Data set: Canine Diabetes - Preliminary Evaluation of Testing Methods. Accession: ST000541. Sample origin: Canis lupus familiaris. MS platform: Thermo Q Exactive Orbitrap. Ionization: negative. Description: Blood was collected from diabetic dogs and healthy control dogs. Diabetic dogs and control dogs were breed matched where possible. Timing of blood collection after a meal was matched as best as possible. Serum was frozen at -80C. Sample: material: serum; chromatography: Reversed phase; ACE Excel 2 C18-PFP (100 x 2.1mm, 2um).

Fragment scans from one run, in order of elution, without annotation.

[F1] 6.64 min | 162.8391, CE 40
* 59.0131; 4%
* 72.9928; 3%
* 73.0290; 3%
* 92.1066; 2%
* 118.9930; 20%
* 162.8392; 100%

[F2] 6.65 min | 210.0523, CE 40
* 84.9907; 96%
* 87.4618; 100%
* 99.4308; 100%

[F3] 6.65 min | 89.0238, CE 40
* 60.9924; 100%

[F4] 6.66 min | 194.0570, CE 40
* 54.5433; 75%
* 60.7676; 99%
* 72.5070; 67%
* 74.4935; 100%
* 83.6477; 84%
* 87.0727; 89%
* 101.1792; 80%
* 136.6244; 86%
* 144.2577; 84%
* 159.1132; 95%

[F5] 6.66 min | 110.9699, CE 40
* 52.2466; 74%
* 65.9978; 100%
* 68.0136; 92%
* 73.5901; 57%
* 85.9199; 60%

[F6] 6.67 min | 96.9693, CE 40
* 78.9585; 100%
* 96.9691; 17%

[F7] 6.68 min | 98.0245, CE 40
* 78.9585; 100%
* 98.0245; 15%

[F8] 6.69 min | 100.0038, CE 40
* 72.9925; 100%
* 100.0037; 7%

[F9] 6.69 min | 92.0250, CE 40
* 65.0139; 100%
* 92.0250; 16%

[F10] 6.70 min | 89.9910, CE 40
* 60.9924; 100%
* 61.9959; 4%
* 89.9911; 4%

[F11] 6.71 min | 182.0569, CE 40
* 92.9937; 100%
* 94.9169; 57%
* 98.9726; 30%
* 122.0913; 27%
* 136.9839; 60%
* 157.8236; 30%

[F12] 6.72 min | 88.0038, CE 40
* 54.0686; 4%
* 60.9925; 100%
* 67.5586; 4%
* 88.0037; 14%

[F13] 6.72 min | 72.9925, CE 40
* 72.9925; 100%

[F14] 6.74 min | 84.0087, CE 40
* 68.0010; 100%

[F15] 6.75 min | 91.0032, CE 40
* 51.4948; 46%
* 60.9926; 73%
* 65.0137; 100%
* 77.4431; 50%
* 79.4734; 53%

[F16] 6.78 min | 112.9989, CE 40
* 68.9952; 100%

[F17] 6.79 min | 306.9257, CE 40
* 90.9711; 27%
* 144.9456; 100%
* 216.9309; 13%

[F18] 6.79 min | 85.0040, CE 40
* 57.9928; 6%
* 85.0039; 100%

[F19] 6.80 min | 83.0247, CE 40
* 68.0011; 2%
* 83.0246; 100%

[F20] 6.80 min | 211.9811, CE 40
* 66.1244; 11%
* 66.2440; 12%
* 72.9927; 100%
* 100.0037; 15%
* 122.5250; 13%
* 144.0674; 22%
* 178.7127; 14%

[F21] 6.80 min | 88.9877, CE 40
* 60.9924; 100%
* 88.9876; 64%

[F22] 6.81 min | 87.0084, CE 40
* 54.4641; 4%
* 87.0083; 100%

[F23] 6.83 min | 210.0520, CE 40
* 53.6460; 90%
* 55.8113; 100%
* 61.5495; 94%
* 68.3009; 81%
* 80.9494; 88%
* 93.5868; 95%
* 98.0246; 91%
* 107.5873; 88%

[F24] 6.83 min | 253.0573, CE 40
* 72.9928; 100%
* 74.9346; 15%
* 162.9108; 17%
* 167.9059; 16%

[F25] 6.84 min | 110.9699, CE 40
* 65.0620; 24%
* 65.9981; 42%
* 66.0342; 22%
* 67.0295; 36%
* 68.0136; 100%
* 86.0992; 22%
* 110.9699; 26%

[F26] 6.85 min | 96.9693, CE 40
* 78.9585; 100%
* 96.9691; 17%

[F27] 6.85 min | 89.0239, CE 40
* 60.9924; 100%

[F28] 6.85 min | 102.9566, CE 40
* 59.0131; 100%
* 74.9614; 4%

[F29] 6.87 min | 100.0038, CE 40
* 72.9925; 100%
* 100.0037; 9%

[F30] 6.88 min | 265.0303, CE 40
* 68.9953; 26%
* 72.9925; 10%
* 77.9517; 6%
* 112.9855; 10%
* 129.0559; 100%
* 133.0613; 6%
* 248.1233; 6%
